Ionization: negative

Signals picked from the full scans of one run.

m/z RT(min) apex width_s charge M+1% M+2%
677.141 5.48 4.5e1 12 - - -
657.124 5.48 1.1e1 4 - - -
187.851 5.49 5.1e0 4 - - -
753.286 5.49 5.1e0 4 - - -
173.869 5.50 8.1e0 4 - - -
660.264 5.50 7.1e0 3 - - -
763.053 5.50 5.1e0 3 - - -
134.984 5.51 1.1e1 5 - - -
621.351 5.51 5.1e0 3 - - -
562.133 5.51 3.6e0 4 - - -
501.161 5.51 2.6e1 6 - - -
218.870 5.53 1.2e1 4 - - -
519.317 5.53 1.1e1 5 - - -
536.322 5.53 7.1e0 4 - - -
852.339 5.53 6.1e0 3 - - -
419.132 5.54 1.8e1 4 1 28 -
134.991 5.55 9.7e0 7 - - -
757.233 5.56 4.3e1 5 1 53 -
535.316 5.56 2.2e1 7 - - -
793.278 5.56 8.1e0 5 - - -
731.048 5.56 6.1e0 6 - - -
160.887 5.56 4.1e0 5 - - -
103.924 5.57 1.5e1 3 - - -
257.130 5.57 9.1e0 5 - - -
708.157 5.58 7.9e0 2 - - -
839.345 5.59 7.1e0 5 - - -
490.094 5.60 3.9e1 4 - - -
678.135 5.61 1.8e1 9 - - -
178.982 5.61 1.1e1 5 - - -
579.334 5.61 1.0e1 5 - - -
112.985 5.61 9.1e0 3 - - -
478.102 5.62 4.1e0 5 - - -
101.943 5.64 8.6e0 5 - - -
701.076 5.64 6.1e0 6 - - -
711.113 5.64 4.1e0 4 - - -
635.276 5.64 3.3e0 6 - - -
102.950 5.65 3.1e1 11 - - -
759.236 5.65 9.1e0 4 - - -
561.335 5.65 7.1e0 5 - - -
486.087 5.66 2.3e1 6 - - -
181.126 5.67 2.2e1 4 - - -
523.353 5.67 1.9e1 5 - - -
441.073 5.67 8.3e0 5 - - -
127.871 5.67 5.1e0 6 - - -
117.932 5.67 1.0e1 3 - - -
755.240 5.67 6.1e0 5 - - -
486.074 5.68 1.5e1 5 - - -
100.937 5.68 1.3e1 5 - - -
103.922 5.70 1.4e1 9 - - -
146.938 5.70 1.2e1 4 - - -
145.930 5.70 1.1e1 6 - - -
577.159 5.71 3.8e1 3 1 47 -
687.061 5.71 5.1e0 4 - - -
777.321 5.72 2.4e1 5 - - -
602.261 5.72 7.1e0 4 - - -
640.081 5.72 1.3e1 3 - - -
577.317 5.72 8.1e0 5 - - -
125.872 5.72 5.1e0 6 - - -
462.099 5.73 4.1e1 5 - - -
190.926 5.73 1.0e1 5 - - -
829.030 5.73 3.0e0 4 - - -
693.097 5.74 4.0e1 4 - - -
594.170 5.74 2.9e1 4 - - -
708.108 5.74 2.2e1 4 - - -
112.986 5.74 1.6e1 7 - - -
590.162 5.75 1.7e1 6 - - -
179.117 5.75 7.1e0 4 - - -
613.156 5.76 2.3e1 5 - - -
554.112 5.76 1.6e1 7 - - -
100.932 5.76 1.4e1 8 - - -
809.042 5.76 1.3e1 5 - - -
780.321 5.76 1.0e1 7 - - -
172.868 5.76 6.5e0 4 - - -
707.129 5.77 2.8e1 3 - - -
577.163 5.78 2.0e1 4 - - -
710.070 5.78 7.1e0 4 - - -
829.270 5.78 5.1e0 3 - - -
762.033 5.79 1.6e1 3 - - -
786.077 5.79 7.1e0 4 - - -
190.932 5.81 9.1e0 6 - - -
117.931 5.82 1.3e1 4 - - -
133.013 5.82 9.1e0 3 - - -
114.936 5.83 9.1e0 3 - - -
103.916 5.83 8.8e0 4 - - -
427.078 5.83 5.1e0 6 - - -
206.973 5.84 2.7e1 3 - - -
430.112 5.84 5.1e0 5 - - -
523.356 5.85 2.3e1 5 - - -
146.940 5.85 1.8e1 6 - - -
178.981 5.85 1.1e1 6 - - -
565.349 5.86 1.1e1 3 - - -
427.164 5.86 9.6e0 5 - - -
853.356 5.86 5.1e0 2 - - -
137.011 5.88 3.1e1 3 - - -
521.329 5.89 2.9e1 10 - - -
173.868 5.89 1.1e1 2 - - -
118.994 5.89 9.1e0 4 - - -
507.119 5.89 4.1e0 4 - - -
103.920 5.90 1.5e1 4 - - -
102.948 5.91 2.9e1 3 - - -
543.161 5.92 1.1e1 8 - - -
836.391 5.93 4.1e0 3 - - -
519.320 5.94 3.6e1 6 - - -
137.011 5.95 3.5e1 7 - - -
960.298 5.95 1.1e1 5 - - -
565.330 5.95 6.1e0 3 - - -
554.040 5.96 1.6e1 8 - - -
477.496 5.97 1.7e1 5 - - -
873.263 5.98 3.6e1 3 - - -
117.928 5.98 1.4e1 7 - - -
1490.292 5.98 1.4e1 3 - - -
152.897 5.99 3.5e1 7 - - -
248.848 5.99 3.3e1 5 - - -
1042.119 5.99 1.9e1 3 - - -
644.036 5.99 1.1e1 4 - - -
690.114 5.99 1.1e1 3 - - -
702.991 5.99 8.1e0 5 - - -
474.101 6.00 3.5e1 5 - - -
531.032 6.00 1.9e1 4 - - -
1061.115 6.00 1.6e1 6 - - -
533.028 6.00 1.5e1 3 - - -
703.983 6.00 1.5e1 4 - - -
1026.149 6.00 1.1e1 4 - - -
428.112 6.00 3.9e1 8 - - -
518.083 6.00 3.6e1 4 - - -
544.092 6.00 3.3e1 6 - - -
1485.260 6.00 2.6e1 4 - - -
701.978 6.00 1.7e1 6 - - -
629.970 6.00 1.4e1 6 - - -
496.105 6.01 3.0e1 4 - - -
115.923 6.01 2.2e1 5 - - -
536.029 6.01 1.3e1 4 - - -
179.888 6.01 1.2e1 4 - - -
336.037 6.02 1.8e1 3 - - -
600.980 6.02 1.5e1 4 - - -
535.038 6.02 1.3e1 5 - - -
741.021 6.02 6.7e0 4 - - -
677.934 6.02 5.1e0 4 - - -
971.216 6.03 1.9e1 4 - - -
722.961 6.03 1.8e1 5 - - -
290.984 6.03 1.4e1 7 - - -
223.064 6.03 1.2e1 4 - - -
449.071 6.04 2.8e1 5 - - -
592.033 6.04 2.1e1 8 - - -
593.027 6.04 1.4e1 5 - - -
100.933 6.04 1.3e1 6 - - -
615.996 6.04 1.0e1 5 - - -
430.129 6.05 3.9e1 5 - - -
481.122 6.05 2.8e1 3 - - -
643.002 6.05 2.1e1 3 - - -
206.971 6.05 9.1e0 5 - - -
218.870 6.06 8.1e0 4 - - -
341.105 6.07 1.8e1 5 - - -
162.989 6.09 8.1e0 4 - - -
448.071 6.11 2.7e1 6 - - -
225.112 6.12 2.6e1 4 - - -
118.989 6.12 8.1e0 3 - - -
519.341 6.13 2.0e1 5 - - -
223.059 6.13 1.6e1 7 - - -
103.921 6.13 1.4e1 4 - - -
174.877 6.13 1.0e1 3 - - -
134.892 6.14 1.2e1 5 - - -
690.111 6.15 1.2e1 5 - - -
190.932 6.16 1.1e1 5 - - -
101.936 6.16 1.1e1 6 - - -
117.929 6.17 1.4e1 12 - - -
677.138 6.18 1.8e1 7 - - -
737.102 6.18 1.0e1 3 - - -
736.087 6.19 2.0e1 4 - - -
165.903 6.19 6.0e0 4 - - -
726.074 6.19 5.1e0 4 - - -
690.101 6.20 2.2e1 3 - - -
162.983 6.20 1.4e1 6 - - -
187.852 6.20 1.0e1 6 - - -
622.282 6.20 6.1e0 3 - - -
691.091 6.21 1.8e1 5 - - -
125.877 6.21 1.2e1 3 - - -
206.973 6.22 1.6e1 13 - - -
178.977 6.22 1.2e1 18 - - -
521.338 6.24 2.1e1 5 - - -
619.332 6.25 9.4e0 4 - - -
118.996 6.25 8.1e0 6 - - -
135.902 6.25 5.9e0 13 - - -
206.977 6.26 1.5e1 4 - - -
178.974 6.26 6.9e0 5 - - -
723.143 6.26 3.0e0 4 - - -
100.935 6.27 1.6e1 6 - - -
523.352 6.27 1.4e1 5 - - -
144.924 6.27 1.0e1 5 - - -
577.307 6.27 1.4e1 3 - - -
125.877 6.27 1.1e1 5 - - -
134.985 6.27 1.0e1 6 - - -
103.923 6.28 2.1e1 7 - - -
593.171 6.28 1.8e1 3 - - -
115.919 6.29 3.1e1 9 - - -
145.929 6.29 1.1e1 5 - - -
101.941 6.29 1.0e1 3 - - -
690.091 6.32 1.2e1 5 - - -
134.990 6.33 9.5e0 4 - - -
128.930 6.33 6.4e0 5 - - -
123.900 6.33 5.1e0 6 - - -
358.031 6.33 4.1e0 4 - - -
641.108 6.34 4.4e1 3 - - -
592.167 6.35 2.4e1 4 - - -
690.093 6.35 1.1e1 3 - - -
217.859 6.35 9.1e0 4 - - -
679.145 6.35 7.1e0 3 - - -
731.069 6.36 3.1e0 5 - - -
641.121 6.37 4.0e1 5 - - -
179.108 6.37 2.6e1 7 - - -
521.321 6.37 9.1e0 2 - - -
114.947 6.37 6.2e0 6 - - -
595.114 6.38 2.0e1 4 - - -
185.035 6.38 1.3e1 4 - - -
611.136 6.38 9.1e0 4 - - -
127.874 6.38 9.1e0 5 - - -
561.323 6.38 1.1e1 4 - - -
118.991 6.39 8.1e0 7 - - -
223.098 6.39 7.1e0 7 - - -
175.869 6.40 6.1e0 3 - - -
180.899 6.40 4.1e0 4 - - -
439.028 6.41 1.1e1 3 - - -
134.892 6.41 9.1e0 5 - - -
162.983 6.41 9.1e0 4 - - -
605.363 6.42 1.7e1 6 - - -
125.876 6.42 1.3e1 7 - - -
642.122 6.42 1.1e1 4 - - -
130.891 6.42 6.9e0 3 - - -
174.875 6.44 1.2e1 5 - - -
339.108 6.44 5.8e0 4 - - -
105.933 6.44 4.1e0 7 - - -
215.881 6.45 3.0e0 5 - - -
137.010 6.46 3.6e1 27 - - -
145.931 6.46 1.3e1 5 - - -
102.949 6.47 2.8e1 15 - - -
117.930 6.47 1.5e1 12 - - -
146.937 6.49 1.4e1 7 - - -
178.980 6.49 9.7e0 7 - - -
262.855 6.49 9.1e0 4 - - -
605.368 6.50 1.3e1 2 - - -
545.301 6.50 5.1e0 3 - - -
100.932 6.52 1.7e1 5 - - -
162.846 6.52 4.1e0 4 - - -
173.874 6.53 1.2e1 10 - - -
180.894 6.53 7.1e0 2 - - -
100.936 6.54 1.1e1 4 - - -
127.876 6.54 1.1e1 6 - - -
169.889 6.55 5.7e0 3 - - -
217.862 6.55 1.5e1 3 - - -
306.075 6.55 8.4e0 3 - - -
225.110 6.55 7.1e0 4 - - -
135.901 6.55 6.1e0 4 - - -
492.104 6.56 2.0e1 4 - - -
603.335 6.56 2.0e1 8 - - -
471.188 6.57 2.5e1 4 - - -
160.896 6.57 5.1e0 5 - - -
172.860 6.58 1.0e1 5 - - -
427.098 6.58 5.1e0 7 - - -
137.010 6.60 4.1e1 20 - - -
605.355 6.60 1.4e1 5 - - -
561.340 6.60 1.1e1 7 - - -
604.350 6.60 1.0e1 3 - - -
218.864 6.60 1.0e1 6 - - -
187.853 6.60 6.1e0 4 - - -
827.298 6.62 1.2e1 4 - - -
162.980 6.62 9.1e0 7 - - -
100.932 6.63 1.5e1 4 - - -
218.867 6.63 1.5e1 6 - - -
225.109 6.63 9.1e0 4 - - -
545.339 6.64 9.3e0 4 - - -
206.979 6.66 1.7e1 13 - - -
125.926 6.66 5.1e0 5 - - -
180.907 6.66 4.1e0 6 - - -
215.879 6.66 7.1e0 3 - - -
133.015 6.66 6.1e0 5 - - -
134.986 6.67 1.1e1 4 - - -
173.876 6.68 1.7e1 11 - - -
677.137 6.68 1.4e1 10 - - -
445.127 6.68 1.2e1 4 - - -
534.071 6.69 2.8e1 10 - - -
535.079 6.70 2.6e1 5 - - -
102.951 6.70 2.5e1 9 - - -
101.944 6.70 8.1e0 5 - - -
605.341 6.73 1.1e1 3 - - -
100.935 6.75 1.7e1 9 - - -
115.922 6.76 3.4e1 12 - - -
135.906 6.76 1.2e1 3 - - -
187.853 6.76 5.1e0 4 - - -
127.876 6.77 1.1e1 2 - - -
604.325 6.77 8.0e0 4 - - -
122.897 6.77 6.1e0 5 - - -
125.935 6.78 5.1e0 4 - - -
118.989 6.79 6.9e0 3 - - -
134.984 6.81 1.0e1 8 - - -
173.872 6.82 2.0e1 5 - - -
115.921 6.83 2.9e1 4 - - -
117.931 6.83 2.2e1 6 - - -
127.872 6.85 1.7e1 2 - - -
190.927 6.85 1.0e1 7 - - -
114.934 6.85 6.4e0 5 - - -
176.855 6.85 6.1e0 5 - - -
125.877 6.87 1.6e1 4 - - -
103.920 6.88 1.4e1 8 - - -
114.940 6.88 1.1e1 8 - - -
104.926 6.89 4.1e0 5 - - -
117.928 6.90 1.8e1 6 - - -
173.876 6.90 1.5e1 5 - - -
429.804 6.91 5.1e0 7 - - -
207.835 6.92 4.1e0 4 - - -
206.974 6.93 2.1e1 8 - - -
183.024 6.93 7.7e0 4 - - -
157.869 6.93 5.1e0 3 - - -
352.851 6.93 1.0e1 2 - - -
225.904 6.93 5.1e0 6 - - -
162.986 6.94 1.0e1 4 - - -
146.935 6.95 2.3e1 6 - - -
125.871 6.95 1.2e1 5 - - -
170.868 6.95 4.1e0 4 - - -
136.902 6.95 4.1e0 5 - - -
100.928 6.96 1.6e1 5 - - -
112.984 6.96 8.1e0 4 - - -
118.996 6.96 6.2e0 3 - - -
123.906 6.96 5.1e0 7 - - -
187.856 6.97 9.1e0 5 - - -
174.877 6.98 1.5e1 8 - - -
429.804 7.00 5.1e0 7 - - -
125.931 7.01 7.1e0 3 - - -
145.928 7.02 1.5e1 6 - - -
225.888 7.02 7.9e0 5 - - -
127.871 7.04 1.7e1 4 - - -
853.435 7.04 6.1e0 4 - - -
115.920 7.04 3.6e1 12 - - -
146.940 7.04 2.0e1 7 - - -
215.877 7.05 8.1e0 5 - - -
183.015 7.06 1.3e1 4 - - -
145.932 7.07 1.8e1 11 - - -
134.899 7.07 1.0e1 5 - - -
117.934 7.09 1.8e1 6 - - -
135.901 7.11 1.0e1 4 - - -
561.324 7.11 5.1e0 4 - - -
162.989 7.12 1.3e1 6 - - -
172.869 7.12 9.9e0 8 - - -
103.918 7.12 9.1e0 3 - - -
206.972 7.13 1.6e1 5 - - -
125.869 7.15 1.3e1 5 - - -
125.927 7.15 7.1e0 4 - - -
165.903 7.15 7.0e0 2 - - -
159.861 7.15 5.2e0 4 - - -
127.871 7.17 8.4e0 6 - - -
137.009 7.18 4.2e1 17 - - -
103.923 7.18 1.9e1 6 - - -
115.924 7.19 3.7e1 5 - - -
677.111 7.19 6.1e0 8 - - -
145.931 7.20 1.3e1 4 - - -
613.275 7.20 9.9e0 4 - - -
151.925 7.22 5.1e0 3 - - -
171.878 7.23 6.3e0 4 - - -
173.873 7.24 1.5e1 5 - - -
144.928 7.24 1.5e1 9 - - -
101.939 7.24 1.1e1 5 - - -
172.874 7.24 7.1e0 4 - - -
178.983 7.26 1.1e1 5 - - -
118.989 7.27 5.1e0 5 - - -
169.881 7.27 3.0e0 4 - - -
125.877 7.28 2.1e1 7 - - -
187.848 7.28 8.1e0 4 - - -
135.902 7.29 7.1e0 8 - - -
492.092 7.29 6.1e0 8 - - -
117.930 7.30 1.6e1 6 - - -
134.895 7.32 1.2e1 9 - - -
189.866 7.32 4.1e0 4 - - -
146.946 7.33 1.4e1 6 - - -
206.974 7.34 1.5e1 3 - - -
102.946 7.35 2.7e1 6 - - -
476.120 7.35 9.1e0 5 - - -
144.923 7.36 1.5e1 6 - - -
458.154 7.37 2.3e1 4 - - -
100.933 7.37 2.5e1 16 - - -
101.931 7.37 9.8e0 5 - - -
183.019 7.38 1.0e1 5 - - -
178.980 7.39 1.2e1 14 - - -
127.871 7.41 1.3e1 11 - - -
242.183 7.42 1.6e1 5 - - -
114.944 7.42 1.2e1 4 - - -
105.937 7.42 3.0e0 4 - - -
117.930 7.43 2.4e1 17 - - -
103.925 7.43 1.6e1 8 - - -
134.892 7.43 1.2e1 9 - - -
137.011 7.44 3.1e1 8 - - -
188.861 7.44 5.1e0 4 - - -
262.855 7.45 1.2e1 5 - - -
352.861 7.45 1.1e1 4 - - -
123.904 7.45 1.1e1 3 - - -
173.872 7.47 1.6e1 6 - - -
162.986 7.47 1.3e1 7 - - -
101.942 7.47 1.3e1 9 - - -
114.936 7.47 1.1e1 5 - - -
103.920 7.48 1.9e1 22 - - -
242.175 7.48 1.6e1 5 - - -
134.898 7.48 1.3e1 6 - - -
